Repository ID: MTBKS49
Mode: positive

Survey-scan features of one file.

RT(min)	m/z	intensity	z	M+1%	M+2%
6.32	366.036	5.1e1	-	-	-
6.32	394.050	4.4e1	-	-	-
6.32	739.147	4.1e1	-	-	-
6.32	481.204	3.6e1	-	-	-
6.33	631.278	1.3e2	-	-	-
6.33	601.122	8.1e1	-	-	-
6.33	421.182	6.4e1	-	-	-
6.33	507.189	5.5e1	-	-	-
6.33	597.124	3.8e1	-	-	-
6.33	408.990	9.5e1	1	24	39
6.33	133.100	4.1e1	-	-	-
6.33	619.273	3.7e1	1	44	-
6.34	693.274	1.4e2	1	54	-
6.38	142.990	4.3e1	-	-	-
6.39	140.953	1.1e2	-	-	-
6.39	182.963	5.6e1	-	-	-
6.40	545.221	8.0e1	-	-	-
6.44	177.055	6.1e1	-	-	-
6.44	137.965	5.9e1	-	-	-
6.45	138.980	9.6e1	-	-	-
6.45	559.208	3.8e1	-	-	-
6.49	147.935	7.8e1	-	-	-
6.49	145.956	6.5e1	-	-	-
6.50	191.143	4.7e1	1	9	-
6.55	186.981	5.3e1	-	-	-
6.55	114.958	3.5e1	-	-	-
6.57	179.109	3.8e1	-	-	-
6.58	179.103	5.1e1	-	-	-
6.61	154.968	6.3e1	-	-	-
6.62	399.054	6.0e1	-	-	-
6.62	139.989	5.3e1	-	-	-
6.62	128.953	3.3e1	-	-	-
6.63	663.263	1.2e2	1	37	-
6.64	178.991	4.7e1	-	-	-
6.66	647.271	6.1e1	1	36	-
6.66	206.069	4.2e1	-	-	-
6.67	493.088	7.4e1	-	-	-
6.67	335.058	4.4e1	-	-	-
6.67	317.052	4.2e1	-	-	-
6.70	158.963	9.1e1	-	-	-
6.74	186.982	3.7e1	-	-	-
6.75	141.959	6.2e1	-	-	-
6.77	182.963	5.8e1	-	-	-
6.82	140.994	6.1e1	-	-	-
6.84	633.257	8.5e1	-	-	-
6.86	111.520	3.8e1	-	-	-
6.92	579.163	3.5e1	-	-	-
6.93	186.974	6.5e1	-	-	-
6.97	149.935	7.0e1	-	-	-
6.98	178.990	4.2e1	-	-	-
7.02	137.966	4.8e1	-	-	-
7.03	178.993	4.0e1	-	-	-
7.06	579.161	6.5e1	1	31	-
7.07	882.384	6.2e1	1	47	-
7.09	164.044	5.7e1	-	-	-
7.11	140.996	6.4e1	-	-	-
7.12	145.956	7.0e1	-	-	-
7.15	128.951	3.4e1	-	-	-
7.15	600.294	8.3e1	-	-	-
7.15	113.965	5.8e1	-	-	-
7.16	140.992	7.0e1	-	-	-
7.16	178.992	4.5e1	-	-	-
7.17	337.107	3.9e1	-	-	-
7.19	133.932	3.3e1	-	-	-
7.22	141.964	6.6e1	-	-	-
7.22	209.117	5.8e1	-	-	-
7.22	139.989	5.7e1	-	-	-
7.23	125.966	5.7e1	-	-	-
7.23	135.082	4.5e1	-	-	-
7.29	140.953	8.4e1	-	-	-
7.29	140.997	4.3e1	-	-	-
7.30	147.934	7.9e1	-	-	-
7.30	154.968	6.7e1	-	-	-
7.31	182.961	4.7e1	-	-	-
7.31	437.107	3.5e1	1	32	-
7.32	141.959	6.3e1	-	-	-
7.32	226.182	4.8e1	-	-	-
7.33	435.115	8.9e1	-	-	-
7.33	322.989	7.8e1	-	-	-
7.33	231.049	3.4e1	-	-	-
7.34	262.969	3.2e1	-	-	-
7.37	182.964	5.1e1	-	-	-
7.39	140.993	7.3e1	-	-	-
7.40	698.257	3.3e1	-	-	-
7.44	147.934	8.3e1	-	-	-
7.44	182.965	5.7e1	-	-	-
7.46	238.182	3.5e1	-	-	-
7.47	186.978	6.0e1	-	-	-
7.47	310.235	3.2e1	-	-	-
7.50	284.959	5.8e1	-	-	-
7.51	141.957	4.7e1	-	-	-
7.51	432.011	3.6e1	-	-	-
7.51	390.974	3.5e1	-	-	-
7.52	286.958	5.2e1	-	-	-
7.53	140.953	9.2e1	-	-	-
7.53	390.981	3.5e1	-	-	-
7.53	133.931	3.3e1	-	-	-
7.55	149.933	8.3e1	-	-	-
7.58	182.962	5.5e1	-	-	-
7.58	141.961	5.1e1	-	-	-
7.58	846.340	3.8e1	-	-	-
7.59	117.961	1.3e2	-	-	-
7.60	125.966	5.2e1	-	-	-
7.64	147.936	9.6e1	-	-	-
7.64	184.988	9.5e1	-	-	-
7.64	178.991	4.9e1	1	21	-
7.65	137.965	5.4e1	-	-	-
7.68	145.956	6.4e1	-	-	-
7.70	291.212	3.4e1	-	-	-
7.70	141.958	5.6e1	-	-	-
7.76	133.933	3.4e1	-	-	-
7.77	562.148	4.4e1	-	-	-
7.79	184.986	1.2e2	-	-	-
7.79	147.936	7.2e1	-	-	-
7.79	562.140	3.7e1	-	-	-
7.81	408.988	6.2e1	-	-	-
7.83	140.990	7.8e1	-	-	-
7.85	111.520	5.2e1	-	-	-
7.85	815.309	4.7e1	-	-	-
7.88	101.967	5.3e1	-	-	-
7.88	182.962	5.2e1	-	-	-
7.88	178.991	4.5e1	-	-	-
7.89	177.056	6.6e1	-	-	-
7.96	177.055	7.0e1	1	12	-
7.97	465.679	6.1e1	2	58	-
7.97	449.663	4.4e1	2	53	-
7.97	291.193	3.3e1	-	-	-
8.00	114.961	3.4e1	-	-	-
8.01	623.287	7.0e1	1	63	-
8.01	487.177	5.2e1	-	-	-
8.01	449.670	3.9e1	-	-	-
8.02	555.134	3.3e1	-	-	-
8.03	335.061	1.1e2	-	-	-
8.03	317.050	1.0e2	-	-	-
8.03	482.220	9.6e1	-	-	-
8.03	182.964	6.3e1	-	-	-
8.03	447.188	5.1e1	-	-	-
8.03	519.109	4.7e1	-	-	-
8.03	518.112	3.4e1	-	-	-
8.03	410.984	7.1e1	1	22	24
8.03	231.051	3.8e1	-	-	-
8.03	322.988	3.7e1	-	-	-
8.04	447.180	4.5e1	-	-	-
8.04	127.041	3.9e1	-	-	-
8.05	186.978	5.5e1	-	-	-
8.10	142.988	3.3e1	-	-	-
8.12	139.988	6.0e1	-	-	-
8.15	349.236	6.9e1	-	-	-
8.16	443.276	3.9e1	-	-	-
8.17	145.955	6.7e1	-	-	-
8.17	186.978	5.3e1	-	-	-
8.17	228.194	3.3e1	-	-	-
8.18	443.268	3.2e1	-	-	-
8.20	133.976	3.7e1	-	-	-
8.24	147.934	9.2e1	-	-	-
8.28	645.251	4.9e1	1	42	-
8.29	645.264	3.5e1	-	-	-
8.30	235.102	1.1e2	-	-	-
8.30	336.022	4.3e1	-	-	-
8.31	236.097	9.9e1	1	16	-
8.31	178.992	3.9e1	-	-	-
8.32	236.094	1.0e2	1	16	-
8.32	336.027	5.5e1	-	-	-
8.32	341.995	4.6e1	-	-	-
8.34	158.964	6.4e1	-	-	-
8.34	154.967	6.1e1	-	-	-
8.35	256.080	4.3e1	-	-	-
8.37	141.961	4.7e1	-	-	-
8.37	142.990	3.5e1	-	-	-
8.38	281.170	8.9e1	-	-	-
8.39	149.025	4.7e1	-	-	-
8.40	178.992	4.2e1	-	-	-
8.41	281.175	7.2e1	-	-	-
8.41	141.956	4.6e1	-	-	-
8.41	243.882	3.6e1	-	-	-
8.41	114.960	3.3e1	-	-	-
8.46	243.887	4.0e1	-	-	-
8.52	139.989	5.2e1	-	-	-
8.53	149.023	5.1e1	-	-	-
8.57	182.960	4.8e1	-	-	-
8.60	221.174	5.6e1	-	-	-
8.61	236.165	3.9e1	-	-	-
8.63	140.993	7.1e1	-	-	-
8.66	243.882	4.3e1	-	-	-
8.68	221.176	3.8e1	-	-	-
8.68	141.960	4.9e1	-	-	-
8.71	137.965	5.4e1	-	-	-
8.77	186.981	5.0e1	-	-	-
8.77	178.990	3.8e1	-	-	-
8.83	156.990	3.4e1	-	-	-
8.85	243.884	5.5e1	-	-	-
8.88	158.962	4.7e1	-	-	-
8.88	101.072	3.3e1	-	-	-
8.92	140.996	7.9e1	-	-	-
8.93	141.958	4.9e1	-	-	-
8.94	149.933	9.1e1	-	-	-
8.96	154.967	6.3e1	-	-	-
8.97	289.289	5.0e1	-	-	-
8.99	139.988	6.2e1	-	-	-
8.99	625.301	5.4e1	-	-	-
8.99	101.966	4.2e1	-	-	-
9.02	186.981	5.5e1	-	-	-
9.09	149.024	9.8e1	-	-	-
9.10	158.963	5.0e1	1	14	-
9.10	178.992	4.3e1	-	-	-
9.16	133.976	4.3e1	-	-	-
9.17	297.084	3.7e1	-	-	-
9.18	125.966	4.7e1	-	-	-
9.18	182.963	6.1e1	-	-	-
9.19	141.958	4.1e1	-	-	-
9.20	154.968	5.6e1	-	-	-
9.21	243.885	4.4e1	-	-	-
9.23	140.993	8.6e1	-	-	-
9.26	140.997	6.0e1	-	-	-
9.29	154.966	5.5e1	-	-	-
9.30	111.520	3.9e1	-	-	-
9.32	133.931	3.8e1	-	-	-
9.33	243.882	4.9e1	1	29	-
9.34	133.976	4.1e1	-	-	-
9.39	140.953	7.1e1	-	-	-
9.40	243.882	5.8e1	-	-	-
9.41	141.956	4.1e1	-	-	-
9.43	655.288	4.0e1	-	-	-
9.47	140.994	7.3e1	-	-	-
9.47	177.057	5.9e1	-	-	-
9.48	316.285	4.8e1	-	-	-
9.49	139.988	5.6e1	-	-	-
9.51	243.886	6.7e1	-	-	-
9.51	186.981	6.2e1	-	-	-
9.51	125.964	4.6e1	-	-	-
9.51	655.284	4.2e1	-	-	-
9.55	327.012	3.3e1	-	-	-
9.56	622.272	7.8e1	-	-	-
9.56	316.281	4.4e1	-	-	-
9.59	182.960	4.9e1	-	-	-
9.60	158.964	4.3e1	-	-	-
9.61	149.024	6.0e1	-	-	-
9.68	243.885	6.2e1	-	-	-
9.69	622.277	1.2e2	-	-	-
9.71	928.353	6.8e1	-	-	-
9.72	464.671	9.9e1	2	61	-
9.72	184.986	1.2e2	-	-	-
9.72	177.053	6.8e1	-	-	-
9.73	191.182	3.5e1	-	-	-
9.75	621.271	1.4e2	-	-	-
9.75	139.988	5.8e1	-	-	-
9.75	141.962	3.3e1	-	-	-
9.75	133.932	3.3e1	-	-	-
9.76	140.953	6.6e1	-	-	-
9.76	623.278	4.8e1	-	-	-
9.77	316.289	3.6e1	-	-	-
9.77	158.963	3.5e1	-	-	-
9.79	186.981	6.0e1	-	-	-
9.79	113.016	3.6e1	-	-	-
9.80	182.961	5.5e1	-	-	-
9.80	465.166	4.3e1	-	-	-
9.80	929.364	3.5e1	-	-	-
9.81	325.240	4.9e1	-	-	-
9.82	101.967	5.5e1	-	-	-
9.83	153.127	3.4e1	-	-	-
9.83	147.931	8.5e1	-	-	-
9.86	140.956	7.0e1	-	-	-
9.86	140.995	6.7e1	-	-	-
9.87	243.882	5.9e1	-	-	-
9.88	318.299	8.2e1	1	26	-
9.88	623.276	4.2e1	-	-	-
9.89	113.965	3.9e1	-	-	-
9.90	101.010	7.2e1	-	-	-
9.90	158.962	3.9e1	-	-	-
9.92	142.987	3.3e1	-	-	-
9.94	243.887	6.1e1	-	-	-
9.97	464.666	4.4e1	-	-	-
9.99	178.036	4.1e1	-	-	-
10.00	191.179	8.3e1	-	-	-
10.00	325.231	4.1e1	-	-	-
10.00	158.966	3.7e1	-	-	-
10.00	140.991	8.4e1	-	-	-
10.00	149.024	5.2e1	-	-	-
10.02	1041.303	6.0e1	-	-	-
10.02	199.173	4.7e1	-	-	-
10.02	1045.811	3.8e1	-	-	-
10.02	1041.810	3.6e1	-	-	-
10.02	599.405	3.5e1	-	-	-
10.03	111.117	7.0e1	-	-	-
10.03	140.956	6.5e1	-	-	-
10.03	135.117	5.6e1	-	-	-
10.03	1045.556	5.2e1	-	-	-
10.03	464.673	3.5e1	-	-	-
10.03	346.299	3.4e1	-	-	-
10.04	1041.052	4.8e1	2	117	-
10.04	325.236	4.3e1	-	-	-
10.04	199.170	4.1e1	-	-	-
10.05	1045.311	6.2e1	-	-	-
10.05	1045.057	6.5e1	-	-	-
10.06	147.934	8.4e1	-	-	-
10.07	367.143	4.4e1	-	-	-
10.08	464.667	4.1e1	-	-	-
10.09	622.280	7.0e1	1	43	-
10.10	1044.808	3.7e1	-	-	-
10.11	140.951	5.5e1	-	-	-
10.11	178.991	3.5e1	-	-	-
10.12	337.235	1.0e2	-	-	-
10.13	245.881	3.5e1	-	-	-
10.16	1041.060	4.2e1	-	-	-
10.16	209.188	4.9e1	-	-	-
10.17	415.205	3.6e1	-	-	-
10.19	316.319	5.4e1	-	-	-
10.19	1049.060	4.1e1	-	-	-
10.19	346.289	3.3e1	-	-	-
10.20	140.953	6.6e1	-	-	-
10.20	518.322	5.8e1	-	-	-
10.21	753.278	3.7e1	-	-	-
10.22	178.037	3.8e1	-	-	-
10.23	623.285	3.7e1	-	-	-
10.24	318.295	6.0e1	-	-	-
10.24	254.218	3.7e1	-	-	-
10.25	337.232	8.4e1	-	-	-
10.26	622.276	8.4e1	-	-	-
10.28	316.323	5.0e1	-	-	-
10.28	209.190	5.0e1	-	-	-
10.29	154.969	5.1e1	-	-	-
10.32	142.990	3.3e1	-	-	-
10.33	1045.312	5.1e1	-	-	-
10.33	140.995	7.0e1	-	-	-
10.33	316.317	6.7e1	1	18	-
10.33	354.279	3.5e1	-	-	-
10.34	125.964	3.7e1	-	-	-
10.35	293.211	1.0e2	1	19	-
10.35	354.284	3.4e1	-	-	-
10.38	337.237	5.6e1	-	-	-
10.38	753.282	3.3e1	-	-	-
10.38	245.880	4.2e1	-	-	-
10.42	139.989	5.8e1	-	-	-
10.42	186.982	5.5e1	-	-	-
10.42	343.223	3.4e1	-	-	-
10.43	518.323	1.2e2	-	-	-
10.43	293.210	8.8e1	-	-	-
10.43	476.278	7.9e1	-	-	-
10.43	140.992	7.3e1	-	-	-
10.45	141.985	4.2e1	-	-	-
10.46	147.933	8.4e1	-	-	-
10.46	243.884	8.3e1	-	-	-
10.46	343.228	4.3e1	-	-	-
10.46	142.993	3.5e1	-	-	-
10.46	1041.551	3.4e1	-	-	-
10.48	519.323	4.4e1	-	-	-
10.49	1041.321	3.3e1	-	-	-
10.49	1045.307	3.9e1	-	-	-
10.49	113.966	3.6e1	-	-	-
10.51	141.958	3.5e1	-	-	-
10.53	476.276	7.2e1	1	34	-
10.53	293.212	6.5e1	-	-	-
10.57	316.320	6.1e1	-	-	-
10.62	519.327	3.4e1	-	-	-
10.65	133.976	4.2e1	-	-	-
10.65	359.241	3.5e1	-	-	-
10.65	243.888	7.3e1	-	-	-
10.65	622.273	4.2e1	-	-	-
10.66	125.966	3.6e1	-	-	-
10.67	142.990	3.9e1	-	-	-
10.68	518.327	8.5e1	-	-	-
10.69	141.961	3.8e1	-	-	-
10.72	349.125	3.7e1	-	-	-
10.73	349.132	3.7e1	-	-	-
10.74	293.209	6.8e1	-	-	-
10.76	476.274	4.3e1	-	-	-
10.79	177.051	6.4e1	-	-	-
10.79	149.024	5.7e1	-	-	-
10.83	140.951	4.9e1	-	-	-
10.84	518.318	7.6e1	-	-	-
10.84	154.968	5.5e1	-	-	-
10.85	518.325	6.9e1	-	-	-
10.86	141.958	3.4e1	-	-	-
10.87	149.931	7.1e1	-	-	-
10.87	140.993	7.9e1	-	-	-
10.88	243.885	8.2e1	-	-	-
10.89	142.989	3.4e1	-	-	-
10.92	478.293	5.7e1	-	-	-
11.01	100.963	3.3e1	-	-	-
11.03	673.291	7.8e1	-	-	-
11.04	457.680	5.6e1	1	20	-
11.08	477.195	4.2e1	2	59	-
11.09	243.885	9.8e1	-	-	-
11.09	140.951	5.6e1	-	-	-
11.14	125.967	3.5e1	-	-	-
11.15	391.272	3.7e1	-	-	-
11.17	447.273	4.6e1	-	-	-
11.17	477.189	3.3e1	-	-	-
11.18	408.264	4.5e1	-	-	-
11.18	353.266	3.6e1	-	-	-
11.19	672.307	5.8e1	-	-	-
11.20	478.292	9.4e1	-	-	-
11.20	529.346	4.9e1	-	-	-
11.20	615.403	3.3e1	-	-	-
11.20	382.152	4.2e1	-	-	-
11.21	690.387	3.3e1	-	-	-
11.24	408.268	5.4e1	-	-	-
11.26	382.155	4.6e1	2	46	-
11.26	142.990	3.7e1	-	-	-
11.27	673.299	6.3e1	1	48	-
